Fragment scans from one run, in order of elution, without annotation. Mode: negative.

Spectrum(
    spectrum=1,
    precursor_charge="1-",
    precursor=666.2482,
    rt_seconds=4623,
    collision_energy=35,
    peaks=[
    (254.259,47),
    (290.081,114),
    (308.110,144),
    (334.215,120),
    (352.114,145),
    (370.185,199),
    (388.046,596),
    (406.181,999),
    (424.214,660),
    (528.282,57),
    (550.487,54),
    (630.377,82),
    (648.224,664)
]
)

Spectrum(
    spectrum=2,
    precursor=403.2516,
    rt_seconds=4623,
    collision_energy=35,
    peaks=[
    (339.257,463),
    (357.238,999),
    (359.199,266),
    (359.981,42),
    (371.386,47),
    (385.421,118)
]
)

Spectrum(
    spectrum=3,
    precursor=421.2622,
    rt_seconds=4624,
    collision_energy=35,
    peaks=[
    (227.243,82),
    (245.080,49),
    (257.075,64),
    (293.014,88),
    (336.118,71),
    (339.350,319),
    (343.293,299),
    (357.364,999),
    (364.422,47),
    (375.075,512),
    (376.815,56),
    (377.437,264),
    (403.425,252),
    (404.213,163)
]
)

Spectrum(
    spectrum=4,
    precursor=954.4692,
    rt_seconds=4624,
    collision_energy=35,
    peaks=[
    (308.139,54),
    (670.286,111),
    (681.077,52),
    (790.435,175),
    (799.423,109),
    (800.333,249),
    (804.359,73),
    (814.781,90),
    (815.630,315),
    (816.324,999),
    (834.196,424),
    (885.056,75),
    (910.628,79),
    (936.318,41)
]
)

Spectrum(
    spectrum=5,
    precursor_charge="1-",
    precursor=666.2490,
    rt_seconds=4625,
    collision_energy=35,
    peaks=[
    (254.234,61),
    (290.132,169),
    (308.123,148),
    (334.225,170),
    (352.284,88),
    (370.123,165),
    (388.165,885),
    (406.094,999),
    (424.219,755),
    (550.219,43),
    (630.254,96),
    (648.230,540)
]
)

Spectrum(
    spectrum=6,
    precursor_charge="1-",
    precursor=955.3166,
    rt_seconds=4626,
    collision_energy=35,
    peaks=[
    (313.145,96),
    (462.833,73),
    (463.438,82),
    (566.217,55),
    (569.372,173),
    (625.136,126),
    (683.241,326),
    (773.339,117),
    (789.397,68),
    (791.231,76),
    (801.540,60),
    (803.367,999),
    (805.070,76),
    (816.478,256),
    (817.327,370),
    (834.745,272),
    (835.362,725),
    (893.222,43),
    (911.498,41),
    (936.944,282)
]
)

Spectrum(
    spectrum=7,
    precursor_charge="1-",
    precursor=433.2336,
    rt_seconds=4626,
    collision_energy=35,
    peaks=[
    (274.283,45),
    (306.257,88),
    (357.256,999),
    (389.237,901)
]
)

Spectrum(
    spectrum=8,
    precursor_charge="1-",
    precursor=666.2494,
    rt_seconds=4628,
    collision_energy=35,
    peaks=[
    (254.231,64),
    (290.096,123),
    (308.188,165),
    (334.229,95),
    (352.215,112),
    (370.097,152),
    (388.165,849),
    (406.187,999),
    (424.260,877),
    (630.357,79),
    (648.218,463)
]
)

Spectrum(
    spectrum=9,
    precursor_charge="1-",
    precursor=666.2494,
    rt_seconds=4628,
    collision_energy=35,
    peaks=[
    (290.132,127),
    (291.079,130),
    (308.178,87),
    (319.131,89),
    (335.236,91),
    (352.075,147),
    (353.153,69),
    (371.226,79),
    (388.112,644),
    (389.143,486),
    (406.165,599),
    (407.245,650),
    (424.296,497),
    (425.292,731),
    (440.382,85),
    (529.248,129),
    (592.250,66),
    (620.638,135),
    (630.267,71),
    (631.091,111),
    (646.531,68),
    (649.284,999)
]
)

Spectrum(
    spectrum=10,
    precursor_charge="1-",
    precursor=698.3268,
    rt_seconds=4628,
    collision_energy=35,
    peaks=[
    (254.178,75),
    (272.310,132),
    (289.976,132),
    (308.111,999),
    (426.226,65),
    (488.225,41),
    (569.453,46),
    (651.767,46),
    (654.190,163)
]
)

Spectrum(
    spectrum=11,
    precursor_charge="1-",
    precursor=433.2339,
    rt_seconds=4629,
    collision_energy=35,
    peaks=[
    (306.307,84),
    (357.371,912),
    (389.247,999),
    (401.378,42)
]
)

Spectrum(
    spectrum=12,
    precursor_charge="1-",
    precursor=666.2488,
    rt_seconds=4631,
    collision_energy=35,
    peaks=[
    (254.098,118),
    (290.040,159),
    (291.198,43),
    (308.296,135),
    (334.227,86),
    (335.176,50),
    (352.185,71),
    (353.288,143),
    (369.951,87),
    (388.103,499),
    (389.257,369),
    (406.207,999),
    (407.217,310),
    (424.186,491),
    (425.178,478),
    (529.363,129),
    (605.115,57),
    (620.714,86),
    (630.521,50),
    (631.385,161),
    (648.059,218),
    (649.284,541)
]
)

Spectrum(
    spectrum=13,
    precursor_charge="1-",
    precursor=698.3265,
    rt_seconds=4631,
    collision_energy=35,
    peaks=[
    (253.917,121),
    (272.141,50),
    (290.189,43),
    (308.217,999),
    (514.355,44),
    (529.985,85),
    (653.836,57),
    (654.494,55),
    (661.546,43),
    (676.791,62),
    (680.394,40)
]
)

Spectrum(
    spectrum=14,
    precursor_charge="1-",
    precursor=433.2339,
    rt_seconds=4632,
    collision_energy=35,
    peaks=[
    (306.249,85),
    (357.272,999),
    (389.363,914),
    (401.278,54)
]
)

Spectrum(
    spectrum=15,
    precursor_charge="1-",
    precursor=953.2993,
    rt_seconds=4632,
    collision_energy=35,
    peaks=[
    (313.137,101),
    (566.457,51),
    (569.419,47),
    (625.227,112),
    (683.207,218),
    (773.209,96),
    (791.461,129),
    (803.224,999),
    (815.279,69),
    (816.242,171),
    (817.247,407),
    (835.299,678),
    (937.245,359)
]
)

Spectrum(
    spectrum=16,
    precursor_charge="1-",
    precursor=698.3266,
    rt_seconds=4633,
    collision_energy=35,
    peaks=[
    (254.087,81),
    (271.992,152),
    (290.002,85),
    (308.090,999),
    (653.994,256),
    (662.226,50)
]
)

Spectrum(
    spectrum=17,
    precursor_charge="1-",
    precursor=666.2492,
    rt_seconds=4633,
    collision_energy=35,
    peaks=[
    (246.081,69),
    (254.111,92),
    (254.966,80),
    (290.205,91),
    (308.292,194),
    (309.309,72),
    (318.141,76),
    (334.252,97),
    (335.247,187),
    (352.197,160),
    (370.190,109),
    (388.204,893),
    (389.216,568),
    (406.165,999),
    (407.222,537),
    (424.293,668),
    (425.241,420),
    (551.269,109),
    (631.331,93),
    (635.255,68),
    (648.334,93),
    (649.327,995)
]
)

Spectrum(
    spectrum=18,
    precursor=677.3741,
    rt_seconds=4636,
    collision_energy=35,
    peaks=[
    (235.159,88),
    (279.196,75),
    (287.033,72),
    (305.130,76),
    (397.217,999),
    (415.207,361)
]
)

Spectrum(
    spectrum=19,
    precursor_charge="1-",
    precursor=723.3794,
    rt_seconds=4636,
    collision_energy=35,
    peaks=[
    (233.064,86),
    (294.127,58),
    (308.144,56),
    (322.118,163),
    (351.331,63),
    (352.214,77),
    (366.191,116),
    (367.196,793),
    (381.271,162),
    (398.367,47),
    (411.062,178),
    (545.194,98),
    (589.182,293),
    (666.268,45),
    (678.162,531),
    (679.302,999),
    (681.527,363),
    (689.581,59),
    (706.348,110),
    (707.297,83)
]
)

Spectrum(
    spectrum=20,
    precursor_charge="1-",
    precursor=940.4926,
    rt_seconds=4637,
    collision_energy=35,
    peaks=[
    (308.140,131),
    (627.463,87),
    (628.327,68),
    (681.184,68),
    (682.464,43),
    (758.669,45),
    (776.228,125),
    (818.786,49),
    (819.641,134),
    (820.393,130),
    (922.546,999)
]
)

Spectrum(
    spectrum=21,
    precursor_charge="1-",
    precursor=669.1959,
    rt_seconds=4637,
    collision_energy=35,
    peaks=[
    (192.984,246),
    (206.918,99),
    (313.207,999),
    (341.206,315),
    (389.175,261),
    (390.255,74),
    (411.147,90),
    (479.203,82),
    (489.263,75),
    (504.219,105),
    (505.395,281),
    (531.362,331),
    (549.284,298),
    (622.069,108),
    (623.299,218),
    (625.334,202),
    (633.146,198),
    (641.404,123),
    (646.078,75),
    (651.232,192),
    (654.320,465),
    (655.358,114)
]
)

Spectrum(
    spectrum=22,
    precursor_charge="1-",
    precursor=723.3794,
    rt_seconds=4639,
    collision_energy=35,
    peaks=[
    (232.851,52),
    (308.221,41),
    (309.164,48),
    (341.275,48),
    (366.089,88),
    (367.091,273),
    (397.725,89),
    (411.241,76),
    (589.209,190),
    (678.253,999),
    (679.345,801),
    (681.302,251)
]
)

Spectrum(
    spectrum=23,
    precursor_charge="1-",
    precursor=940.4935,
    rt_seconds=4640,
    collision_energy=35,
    peaks=[
    (308.190,222),
    (546.171,41),
    (613.333,55),
    (627.326,64),
    (631.609,52),
    (656.583,57),
    (667.585,50),
    (674.174,45),
    (682.272,91),
    (775.820,97),
    (776.557,52),
    (793.278,45),
    (804.343,117),
    (811.317,42),
    (820.357,418),
    (922.569,999)
]
)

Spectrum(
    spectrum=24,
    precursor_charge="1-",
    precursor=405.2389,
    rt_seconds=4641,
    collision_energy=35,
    peaks=[
    (312.284,108),
    (328.213,45),
    (341.329,102),
    (355.275,259),
    (359.302,414),
    (373.401,57),
    (387.256,999)
]
)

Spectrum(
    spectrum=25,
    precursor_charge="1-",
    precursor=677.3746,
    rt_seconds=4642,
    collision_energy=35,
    peaks=[
    (209.948,91),
    (234.985,150),
    (287.183,79),
    (397.198,999),
    (398.290,966),
    (415.370,363),
    (416.235,171),
    (511.119,40),
    (576.840,73),
    (594.888,42),
    (632.320,65),
    (642.298,84),
    (659.475,49)
]
)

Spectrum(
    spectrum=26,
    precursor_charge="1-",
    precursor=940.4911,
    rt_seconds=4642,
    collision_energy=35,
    peaks=[
    (308.151,220),
    (625.243,58),
    (626.554,42),
    (627.306,158),
    (628.257,107),
    (681.205,150),
    (682.164,44),
    (706.204,64),
    (775.227,68),
    (776.488,272),
    (817.855,62),
    (819.044,71),
    (820.285,318),
    (827.444,86),
    (877.420,45),
    (904.380,50),
    (922.559,999),
    (925.178,88)
]
)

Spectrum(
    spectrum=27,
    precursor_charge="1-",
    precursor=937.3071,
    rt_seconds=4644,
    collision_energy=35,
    peaks=[
    (461.144,67),
    (462.337,52),
    (610.441,84),
    (612.276,42),
    (625.330,312),
    (626.381,611),
    (639.568,79),
    (653.143,101),
    (679.389,356),
    (680.315,519),
    (697.107,49),
    (746.239,73),
    (773.138,259),
    (774.376,443),
    (800.242,84),
    (817.164,438),
    (818.235,999)
]
)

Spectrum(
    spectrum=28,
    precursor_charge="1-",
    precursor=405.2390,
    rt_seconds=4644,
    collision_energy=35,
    peaks=[
    (312.275,79),
    (328.323,44),
    (329.372,41),
    (341.391,140),
    (355.328,256),
    (359.272,613),
    (373.316,58),
    (387.293,999)
]
)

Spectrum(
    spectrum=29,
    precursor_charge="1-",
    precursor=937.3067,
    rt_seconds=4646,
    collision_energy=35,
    peaks=[
    (367.091,55),
    (461.280,108),
    (609.241,63),
    (610.415,56),
    (611.644,63),
    (624.679,69),
    (625.315,723),
    (626.265,500),
    (639.246,73),
    (653.159,129),
    (654.171,114),
    (679.228,680),
    (680.314,456),
    (697.357,53),
    (745.241,124),
    (746.337,139),
    (773.307,593),
    (774.343,417),
    (799.194,83),
    (800.266,55),
    (817.193,999),
    (818.169,805)
]
)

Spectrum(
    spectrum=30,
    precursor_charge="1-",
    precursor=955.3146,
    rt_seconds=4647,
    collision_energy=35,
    peaks=[
    (487.205,999),
    (566.344,48),
    (625.092,67),
    (665.053,86),
    (683.118,80),
    (773.338,62),
    (803.223,321),
    (816.232,40),
    (817.447,127),
    (818.348,112),
    (834.033,70),
    (835.084,266),
    (863.735,43),
    (886.443,54),
    (937.242,120)
]
)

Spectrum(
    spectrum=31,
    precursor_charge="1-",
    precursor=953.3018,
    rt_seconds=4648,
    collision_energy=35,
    peaks=[
    (469.110,90),
    (503.203,486),
    (535.107,67),
    (609.477,58),
    (625.282,105),
    (665.276,86),
    (679.234,99),
    (711.457,85),
    (771.241,202),
    (789.409,68),
    (799.150,203),
    (801.501,62),
    (815.334,999),
    (817.176,863),
    (823.762,60),
    (833.184,412),
    (871.387,68),
    (893.478,62),
    (907.438,69),
    (909.357,134),
    (921.179,78),
    (935.584,71)
]
)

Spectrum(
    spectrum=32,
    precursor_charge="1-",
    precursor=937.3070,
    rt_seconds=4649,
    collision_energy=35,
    peaks=[
    (461.262,71),
    (581.291,44),
    (609.245,67),
    (611.399,41),
    (623.380,43),
    (625.267,850),
    (639.353,41),
    (653.217,132),
    (679.396,680),
    (745.321,115),
    (773.199,610),
    (798.271,116),
    (799.393,112),
    (817.131,999)
]
)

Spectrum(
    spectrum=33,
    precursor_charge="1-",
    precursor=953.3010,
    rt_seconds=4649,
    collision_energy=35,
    peaks=[
    (313.228,98),
    (405.047,57),
    (478.376,111),
    (503.501,172),
    (608.838,54),
    (609.460,67),
    (624.971,135),
    (677.227,85),
    (679.312,82),
    (680.482,99),
    (697.292,83),
    (787.528,113),
    (789.419,158),
    (799.617,177),
    (815.414,784),
    (817.325,800),
    (833.278,999),
    (889.516,67),
    (893.755,80),
    (909.237,67),
    (935.165,153),
    (939.753,84)
]
)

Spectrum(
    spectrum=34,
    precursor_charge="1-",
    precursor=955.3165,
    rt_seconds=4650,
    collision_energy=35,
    peaks=[
    (464.271,175),
    (487.238,999),
    (488.347,615),
    (491.336,42),
    (626.460,77),
    (639.099,55),
    (665.158,138),
    (666.177,97),
    (682.581,41),
    (696.975,56),
    (800.245,55),
    (804.321,202),
    (819.234,78),
    (836.218,146),
    (864.950,78),
    (917.619,61),
    (919.290,84),
    (936.758,52),
    (938.022,93)
]
)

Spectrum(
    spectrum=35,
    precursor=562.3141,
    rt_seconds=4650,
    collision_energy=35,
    peaks=[
    (269.124,812),
    (431.127,108),
    (443.347,48),
    (502.352,999)
]
)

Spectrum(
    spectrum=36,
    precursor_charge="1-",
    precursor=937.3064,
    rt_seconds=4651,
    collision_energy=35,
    peaks=[
    (461.168,127),
    (581.336,46),
    (609.383,89),
    (623.360,61),
    (625.254,871),
    (639.106,41),
    (653.077,188),
    (679.266,774),
    (697.105,74),
    (745.268,155),
    (772.573,60),
    (773.337,599),
    (798.268,93),
    (799.206,116),
    (817.156,999),
    (893.277,41)
]
)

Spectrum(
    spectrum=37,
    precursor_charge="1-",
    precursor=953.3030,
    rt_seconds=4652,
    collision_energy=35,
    peaks=[
    (503.346,188),
    (534.895,49),
    (578.585,50),
    (607.223,65),
    (609.173,44),
    (665.320,60),
    (677.194,50),
    (678.899,52),
    (773.173,60),
    (775.311,42),
    (787.642,70),
    (801.287,114),
    (815.241,469),
    (817.146,397),
    (833.172,999),
    (884.177,93),
    (909.498,149),
    (935.265,103),
    (936.468,49)
]
)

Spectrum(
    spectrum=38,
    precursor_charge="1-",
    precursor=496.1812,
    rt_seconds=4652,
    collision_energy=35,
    peaks=[
    (168.197,59),
    (169.169,58),
    (175.064,999),
    (210.253,52),
    (214.000,101),
    (219.224,93),
    (234.917,94),
    (329.383,135),
    (338.954,51),
    (369.336,60),
    (397.716,88),
    (407.013,106),
    (415.306,59),
    (450.131,142),
    (452.861,64),
    (458.296,47),
    (460.385,109),
    (463.364,172),
    (464.395,60),
    (477.193,52),
    (478.106,182),
    (479.220,75)
]
)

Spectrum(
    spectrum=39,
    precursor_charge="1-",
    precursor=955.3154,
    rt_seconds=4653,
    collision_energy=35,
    peaks=[
    (463.405,102),
    (476.537,97),
    (487.269,999),
    (488.195,983),
    (503.355,66),
    (601.982,84),
    (656.443,63),
    (664.811,59),
    (666.366,164),
    (681.703,103),
    (682.400,107),
    (722.117,90),
    (800.259,66),
    (804.074,83),
    (818.215,59),
    (836.345,183),
    (895.290,67),
    (911.823,157),
    (916.356,64),
    (924.718,53),
    (937.729,79),
    (938.383,267)
]
)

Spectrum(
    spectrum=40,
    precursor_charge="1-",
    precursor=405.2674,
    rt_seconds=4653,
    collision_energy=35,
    peaks=[
    (312.368,104),
    (341.292,209),
    (355.384,220),
    (359.346,961),
    (360.278,54),
    (373.370,108),
    (387.303,999)
]
)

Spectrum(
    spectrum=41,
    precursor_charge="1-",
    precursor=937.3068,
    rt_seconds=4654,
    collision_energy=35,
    peaks=[
    (366.219,45),
    (461.333,101),
    (609.431,60),
    (611.333,50),
    (623.356,110),
    (625.247,999),
    (653.217,131),
    (679.340,737),
    (697.091,83),
    (745.353,164),
    (773.327,781),
    (798.632,76),
    (799.397,149),
    (817.148,973)
]
)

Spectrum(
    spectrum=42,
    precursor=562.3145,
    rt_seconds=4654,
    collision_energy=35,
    peaks=[
    (269.073,491),
    (431.200,63),
    (502.298,999)
]
)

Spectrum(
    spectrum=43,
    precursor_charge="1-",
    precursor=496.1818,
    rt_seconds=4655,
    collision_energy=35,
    peaks=[
    (175.004,999),
    (187.150,85),
    (244.011,137),
    (289.335,80),
    (296.363,68),
    (311.065,483),
    (322.196,229),
    (352.980,98),
    (367.450,163),
    (375.235,136),
    (421.276,205),
    (428.201,190),
    (432.435,115),
    (442.262,131),
    (449.476,163),
    (451.386,114),
    (452.434,95),
    (460.022,427),
    (462.473,119),
    (464.482,130),
    (478.234,343),
    (479.407,271)
]
)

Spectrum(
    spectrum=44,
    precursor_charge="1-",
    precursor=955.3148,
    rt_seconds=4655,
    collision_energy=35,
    peaks=[
    (327.743,41),
    (463.047,57),
    (464.402,54),
    (487.326,849),
    (488.358,999),
    (491.050,71),
    (504.256,53),
    (505.434,47),
    (543.328,59),
    (665.456,61),
    (666.234,86),
    (682.252,63),
    (683.652,46),
    (799.485,75),
    (817.720,78),
    (835.110,109),
    (836.416,142),
    (886.813,41),
    (893.458,44),
    (912.570,43),
    (938.289,195)
]
)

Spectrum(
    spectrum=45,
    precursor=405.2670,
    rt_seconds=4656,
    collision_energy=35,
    peaks=[
    (312.319,94),
    (341.361,140),
    (345.248,55),
    (355.310,247),
    (359.212,871),
    (387.349,999)
]
)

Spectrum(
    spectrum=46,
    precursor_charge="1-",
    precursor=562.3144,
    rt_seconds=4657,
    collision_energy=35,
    peaks=[
    (269.167,317),
    (431.134,59),
    (502.280,999)
]
)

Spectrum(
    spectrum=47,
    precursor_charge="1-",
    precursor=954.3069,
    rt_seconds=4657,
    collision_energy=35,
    peaks=[
    (308.100,58),
    (434.132,76),
    (503.115,102),
    (504.114,141),
    (625.219,88),
    (679.259,73),
    (680.072,302),
    (681.142,40),
    (789.828,60),
    (815.448,45),
    (816.271,326),
    (817.145,175),
    (818.156,217),
    (833.326,509),
    (834.330,999),
    (885.356,59),
    (910.323,137),
    (936.280,111),
    (938.202,44)
]
)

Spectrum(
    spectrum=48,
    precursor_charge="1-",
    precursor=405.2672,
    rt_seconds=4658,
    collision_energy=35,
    peaks=[
    (312.237,101),
    (328.136,52),
    (341.356,206),
    (345.226,40),
    (355.248,229),
    (358.724,123),
    (359.324,825),
    (360.362,41),
    (361.274,88),
    (373.314,105),
    (387.276,999)
]
)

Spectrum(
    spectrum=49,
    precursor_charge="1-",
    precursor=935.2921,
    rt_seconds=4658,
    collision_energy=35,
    peaks=[
    (677.355,41),
    (771.299,47),
    (797.299,999)
]
)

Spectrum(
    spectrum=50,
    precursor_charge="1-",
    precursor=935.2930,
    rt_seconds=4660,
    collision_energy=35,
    peaks=[
    (771.298,67),
    (787.422,49),
    (797.334,999)
]
)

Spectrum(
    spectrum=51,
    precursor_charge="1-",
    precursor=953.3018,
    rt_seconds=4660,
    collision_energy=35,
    peaks=[
    (477.208,65),
    (503.248,224),
    (504.172,119),
    (626.141,55),
    (681.388,67),
    (790.285,49),
    (802.776,91),
    (816.252,444),
    (817.310,47),
    (818.282,176),
    (833.527,425),
    (834.326,999),
    (860.369,52),
    (892.424,45),
    (912.657,52),
    (936.460,98)
]
)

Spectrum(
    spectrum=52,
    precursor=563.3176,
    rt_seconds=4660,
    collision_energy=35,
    peaks=[
    (269.075,999),
    (270.216,57),
    (311.167,46),
    (431.170,187),
    (443.224,52),
    (502.383,107),
    (503.334,442)
]
)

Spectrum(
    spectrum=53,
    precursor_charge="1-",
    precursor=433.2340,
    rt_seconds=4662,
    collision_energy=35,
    peaks=[
    (207.092,47),
    (306.306,144),
    (357.269,999),
    (358.243,85),
    (387.201,42),
    (389.269,877),
    (401.242,258),
    (405.261,131),
    (415.300,53)
]
)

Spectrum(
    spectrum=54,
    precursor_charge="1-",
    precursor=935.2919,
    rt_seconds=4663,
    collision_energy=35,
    peaks=[
    (677.349,62),
    (771.327,59),
    (787.275,84),
    (797.285,999)
]
)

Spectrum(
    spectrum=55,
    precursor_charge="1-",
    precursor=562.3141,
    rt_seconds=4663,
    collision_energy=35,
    peaks=[
    (269.059,999),
    (311.099,53),
    (431.243,163),
    (443.272,47),
    (502.330,145),
    (503.468,539)
]
)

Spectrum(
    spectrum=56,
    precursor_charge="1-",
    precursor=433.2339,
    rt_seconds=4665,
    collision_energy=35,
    peaks=[
    (207.105,96),
    (239.025,42),
    (306.265,63),
    (357.246,911),
    (358.268,151),
    (389.283,999),
    (401.311,423),
    (405.282,184),
    (415.279,59)
]
)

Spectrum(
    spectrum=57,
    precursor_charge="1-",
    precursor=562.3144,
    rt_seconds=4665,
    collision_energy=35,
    peaks=[
    (269.117,999),
    (270.181,73),
    (431.057,145),
    (502.489,134),
    (503.412,686)
]
)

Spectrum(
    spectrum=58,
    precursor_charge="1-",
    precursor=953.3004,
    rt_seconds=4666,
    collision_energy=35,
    peaks=[
    (327.339,42),
    (395.246,49),
    (490.328,60),
    (503.298,123),
    (504.352,251),
    (624.569,52),
    (625.231,63),
    (626.369,128),
    (665.493,48),
    (679.083,51),
    (680.224,125),
    (681.105,79),
    (684.110,55),
    (790.594,114),
    (802.380,124),
    (816.231,999),
    (817.824,165),
    (818.435,70),
    (834.122,610),
    (909.942,219),
    (935.898,60),
    (937.531,56)
]
)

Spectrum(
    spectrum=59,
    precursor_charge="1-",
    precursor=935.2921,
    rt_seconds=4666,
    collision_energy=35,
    peaks=[
    (486.273,51),
    (608.195,47),
    (623.200,74),
    (677.220,113),
    (678.159,148),
    (771.242,42),
    (772.343,131),
    (787.298,97),
    (788.377,465),
    (797.511,373),
    (798.423,999)
]
)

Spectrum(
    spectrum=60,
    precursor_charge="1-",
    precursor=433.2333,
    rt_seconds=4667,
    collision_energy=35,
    peaks=[
    (206.958,99),
    (238.915,82),
    (306.270,51),
    (357.300,999),
    (358.358,285),
    (373.242,50),
    (383.251,115),
    (387.141,74),
    (389.282,884),
    (401.301,648),
    (405.302,190),
    (415.408,70)
]
)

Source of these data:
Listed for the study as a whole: Petroselinum crispum, blank sample
Mass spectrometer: LTQ-FT (Thermo Fisher Scientific)
Run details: organism: Petroselinum crispum; treatment: cultivation shelf grown, 34S labeled; cultivar: Paramount
Data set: LC-MS analysis of parsley
Accession: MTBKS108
